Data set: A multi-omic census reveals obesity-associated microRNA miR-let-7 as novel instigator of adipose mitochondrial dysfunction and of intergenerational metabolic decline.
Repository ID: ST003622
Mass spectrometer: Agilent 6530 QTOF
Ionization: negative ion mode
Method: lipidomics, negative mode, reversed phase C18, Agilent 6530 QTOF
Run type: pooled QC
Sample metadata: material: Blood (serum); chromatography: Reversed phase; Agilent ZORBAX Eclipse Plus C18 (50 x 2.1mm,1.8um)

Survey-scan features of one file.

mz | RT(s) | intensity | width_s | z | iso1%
197.966 | 566 | 1.6e3 | 13 | - | -
867.006 | 566 | 1.3e3 | 34 | - | -
423.136 | 566 | 1.5e3 | 12 | - | -
466.310 | 567 | 1.1e3 | 11 | - | -
283.034 | 567 | 3.0e3 | 38 | - | -
367.003 | 567 | 1.6e3 | 9 | - | -
159.114 | 567 | 1.2e3 | 4 | - | -
766.729 | 568 | 2.4e3 | 7 | 1 | 60
523.008 | 568 | 1.6e3 | 5 | - | -
487.309 | 568 | 1.1e3 | 25 | - | -
182.993 | 569 | 1.3e3 | 22 | - | -
731.013 | 569 | 1.1e3 | 27 | - | -
223.143 | 570 | 2.9e3 | 6 | - | -
796.737 | 570 | 1.5e3 | 9 | 1 | 64
736.716 | 570 | 1.3e3 | 10 | 1 | 57
159.116 | 570 | 1.1e3 | 2 | - | -
217.125 | 570 | 2.6e3 | 23 | - | -
447.034 | 570 | 1.5e3 | 13 | - | -
374.022 | 570 | 1.2e3 | 26 | - | -
96.970 | 571 | 1.3e3 | 32 | - | -
225.020 | 571 | 1.7e3 | 3 | - | -
390.006 | 571 | 1.2e3 | 41 | - | -
523.004 | 572 | 1.6e3 | 27 | - | -
499.036 | 572 | 1.2e3 | 7 | - | -
796.744 | 572 | 1.5e3 | 6 | - | -
455.098 | 573 | 1.2e3 | 5 | - | -
311.170 | 573 | 1.2e3 | 4 | - | -
792.027 | 573 | 1.1e3 | 14 | - | -
155.003 | 573 | 2.7e3 | 21 | - | -
397.228 | 573 | 1.1e3 | 26 | - | -
511.017 | 573 | 1.1e3 | 18 | - | -
423.131 | 575 | 1.2e3 | 5 | - | -
179.059 | 576 | 1.5e3 | 9 | - | -
284.992 | 576 | 1.3e3 | 7 | - | -
171.102 | 576 | 1.5e3 | 15 | - | -
356.970 | 576 | 1.1e3 | 4 | - | -
113.074 | 576 | 2.8e3 | 13 | - | -
321.004 | 576 | 2.7e3 | 51 | - | -
101.008 | 576 | 2.3e3 | 5 | - | -
219.009 | 576 | 1.6e3 | 34 | - | -
520.963 | 576 | 1.4e3 | 9 | - | -
195.083 | 577 | 1.4e3 | 7 | - | -
421.164 | 577 | 1.3e3 | 12 | - | -
159.115 | 577 | 1.2e3 | 2 | - | -
375.182 | 577 | 1.2e3 | 9 | - | -
422.998 | 577 | 1.2e3 | 66 | - | -
239.004 | 577 | 1.1e3 | 8 | - | -
288.016 | 578 | 1.6e3 | 8 | - | -
359.000 | 578 | 2.6e3 | 95 | - | -
421.157 | 578 | 1.5e3 | 10 | - | -
285.023 | 578 | 1.1e3 | 3 | - | -
567.012 | 579 | 1.8e3 | 66 | - | -
269.091 | 579 | 2.2e3 | 27 | - | -
181.074 | 579 | 1.3e3 | 14 | - | -
403.122 | 579 | 1.2e3 | 14 | - | -
305.219 | 580 | 2.6e3 | 30 | - | -
401.135 | 580 | 1.2e3 | 22 | - | -
156.030 | 580 | 1.1e3 | 22 | - | -
605.006 | 581 | 1.6e3 | 47 | - | -
364.979 | 581 | 1.4e3 | 22 | - | -
489.286 | 581 | 1.2e3 | 13 | - | -
311.172 | 581 | 1.1e3 | 8 | - | -
305.216 | 581 | 2.7e3 | 4 | - | -
233.033 | 581 | 1.4e3 | 26 | - | -
772.999 | 581 | 1.2e3 | 50 | - | -
423.134 | 582 | 1.2e3 | 4 | - | -
965.998 | 582 | 1.1e3 | 18 | - | -
240.098 | 582 | 1.5e3 | 9 | - | -
389.026 | 582 | 1.2e3 | 9 | - | -
447.029 | 583 | 1.8e3 | 39 | - | -
511.352 | 584 | 1.5e3 | 124 | - | -
203.032 | 584 | 1.4e3 | 6 | - | -
409.314 | 584 | 1.3e3 | 4 | - | -
307.030 | 584 | 1.6e3 | 58 | - | -
269.249 | 584 | 1.3e3 | 11 | - | -
389.034 | 584 | 1.1e3 | 9 | - | -
486.993 | 584 | 1.1e3 | 7 | - | -
766.728 | 585 | 2.1e3 | 9 | 1 | 54
750.734 | 585 | 2.1e3 | 6 | 1 | 45
523.006 | 585 | 1.7e3 | 12 | - | -
353.206 | 585 | 1.6e3 | 21 | - | -
520.969 | 585 | 1.4e3 | 9 | - | -
403.124 | 585 | 1.2e3 | 17 | - | -
101.004 | 586 | 2.5e3 | 12 | - | -
810.754 | 586 | 2.2e3 | 8 | 1 | 57
864.731 | 586 | 1.6e3 | 4 | - | -
238.998 | 586 | 1.4e3 | 9 | - | -
499.172 | 586 | 1.3e3 | 30 | - | -
301.011 | 586 | 1.6e3 | 6 | - | -
478.997 | 587 | 1.2e3 | 4 | - | -
297.086 | 588 | 1.7e3 | 19 | - | -
356.968 | 588 | 1.3e3 | 17 | - | -
482.149 | 588 | 1.3e3 | 6 | - | -
288.021 | 588 | 1.8e3 | 6 | - | -
353.209 | 588 | 1.4e3 | 4 | - | -
138.023 | 588 | 1.4e3 | 42 | - | -
179.063 | 588 | 1.2e3 | 6 | - | -
159.080 | 589 | 2.0e3 | 22 | - | -
523.003 | 589 | 1.8e3 | 36 | - | -
221.001 | 589 | 1.8e3 | 102 | - | -
383.176 | 589 | 1.3e3 | 21 | - | -
282.977 | 589 | 1.3e3 | 33 | - | -
602.978 | 589 | 1.5e3 | 47 | - | -
269.244 | 589 | 1.4e3 | 6 | - | -
192.962 | 589 | 1.2e3 | 40 | - | -
340.130 | 589 | 1.1e3 | 7 | - | -
101.002 | 590 | 2.2e3 | 2 | - | -
225.019 | 590 | 1.8e3 | 5 | - | -
421.159 | 590 | 1.6e3 | 17 | - | -
219.007 | 590 | 1.7e3 | 11 | - | -
179.059 | 590 | 1.7e3 | 67 | - | -
142.118 | 590 | 1.1e3 | 4 | - | -
171.100 | 591 | 1.5e3 | 11 | - | -
687.006 | 591 | 1.4e3 | 50 | - | -
704.007 | 591 | 1.3e3 | 5 | - | -
256.239 | 592 | 2.3e3 | 67 | - | -
365.032 | 592 | 1.9e3 | 12 | - | -
340.128 | 592 | 1.7e3 | 30 | - | -
415.306 | 592 | 1.3e3 | 4 | - | -
529.028 | 592 | 1.3e3 | 4 | - | -
130.947 | 592 | 1.2e3 | 22 | - | -
284.270 | 592 | 1.1e3 | 74 | - | -
101.006 | 592 | 2.2e3 | 7 | - | -
269.093 | 593 | 2.2e3 | 11 | - | -
253.034 | 593 | 1.8e3 | 16 | - | -
325.184 | 593 | 1.2e3 | 16 | - | -
181.071 | 593 | 1.1e3 | 7 | - | -
301.009 | 594 | 1.3e3 | 6 | - | -
745.000 | 594 | 1.2e3 | 10 | - | -
415.309 | 594 | 1.6e3 | 201 | - | -
983.015 | 594 | 1.5e3 | 3 | - | -
499.036 | 596 | 1.4e3 | 23 | - | -
397.228 | 596 | 1.1e3 | 24 | - | -
169.067 | 596 | 1.1e3 | 5 | - | -
520.971 | 596 | 1.6e3 | 17 | - | -
288.019 | 596 | 1.6e3 | 7 | - | -
777.009 | 596 | 1.5e3 | 38 | - | -
303.002 | 597 | 1.4e3 | 29 | - | -
202.033 | 597 | 1.5e3 | 11 | - | -
353.205 | 597 | 1.5e3 | 37 | - | -
195.087 | 597 | 1.4e3 | 8 | - | -
233.030 | 597 | 1.3e3 | 7 | - | -
203.028 | 598 | 1.5e3 | 8 | - | -
423.134 | 598 | 1.3e3 | 21 | - | -
284.990 | 598 | 1.1e3 | 5 | - | -
365.033 | 598 | 1.9e3 | 7 | - | -
387.191 | 598 | 1.6e3 | 4 | - | -
489.289 | 598 | 1.3e3 | 10 | - | -
181.075 | 598 | 1.2e3 | 4 | - | -
160.062 | 598 | 1.2e3 | 11 | - | -
299.147 | 599 | 1.5e3 | 8 | - | -
219.011 | 599 | 1.4e3 | 3 | - | -
239.002 | 599 | 1.3e3 | 4 | - | -
301.011 | 600 | 1.4e3 | 3 | - | -
155.008 | 600 | 3.0e3 | 4 | - | -
780.744 | 600 | 1.1e3 | 9 | - | -
101.002 | 601 | 2.1e3 | 3 | - | -
364.979 | 601 | 1.8e3 | 7 | - | -
198.978 | 601 | 1.7e3 | 46 | - | -
381.232 | 601 | 1.2e3 | 25 | - | -
531.008 | 601 | 1.7e3 | 5 | - | -
367.002 | 601 | 1.5e3 | 15 | - | -
379.093 | 601 | 1.1e3 | 5 | - | -
225.021 | 602 | 1.7e3 | 7 | - | -
225.998 | 602 | 1.4e3 | 24 | - | -
581.030 | 602 | 1.3e3 | 7 | - | -
478.992 | 603 | 1.5e3 | 85 | - | -
171.098 | 603 | 1.3e3 | 11 | - | -
134.048 | 603 | 1.2e3 | 31 | - | -
389.029 | 603 | 1.4e3 | 23 | - | -
642.997 | 603 | 1.3e3 | 108 | - | -
955.022 | 603 | 1.2e3 | 38 | - | -
447.030 | 604 | 2.1e3 | 14 | - | -
783.024 | 604 | 1.4e3 | 47 | - | -
1020.888 | 604 | 1.4e3 | 4 | - | -
182.992 | 604 | 1.3e3 | 33 | - | -
403.122 | 604 | 1.2e3 | 5 | - | -
282.979 | 604 | 1.1e3 | 7 | - | -
340.127 | 604 | 1.6e3 | 31 | - | -
217.125 | 605 | 2.5e3 | 16 | - | -
454.120 | 605 | 1.8e3 | 71 | - | -
375.180 | 605 | 1.5e3 | 73 | - | -
303.002 | 605 | 1.2e3 | 4 | - | -
553.031 | 605 | 1.1e3 | 5 | - | -
161.051 | 605 | 1.1e3 | 5 | - | -
101.004 | 605 | 2.4e3 | 8 | - | -
297.246 | 605 | 1.2e3 | 13 | - | -
113.074 | 606 | 3.0e3 | 23 | - | -
365.030 | 606 | 1.9e3 | 7 | - | -
826.997 | 606 | 1.2e3 | 46 | - | -
745.008 | 606 | 1.1e3 | 9 | - | -
155.009 | 607 | 2.6e3 | 2 | - | -
341.115 | 607 | 1.8e3 | 9 | - | -
352.215 | 607 | 1.4e3 | 51 | - | -
403.120 | 607 | 1.2e3 | 6 | - | -
159.080 | 607 | 2.0e3 | 22 | - | -
203.031 | 607 | 1.8e3 | 5 | - | -
225.022 | 607 | 1.7e3 | 3 | - | -
482.153 | 607 | 1.6e3 | 74 | - | -
233.034 | 607 | 1.4e3 | 23 | - | -
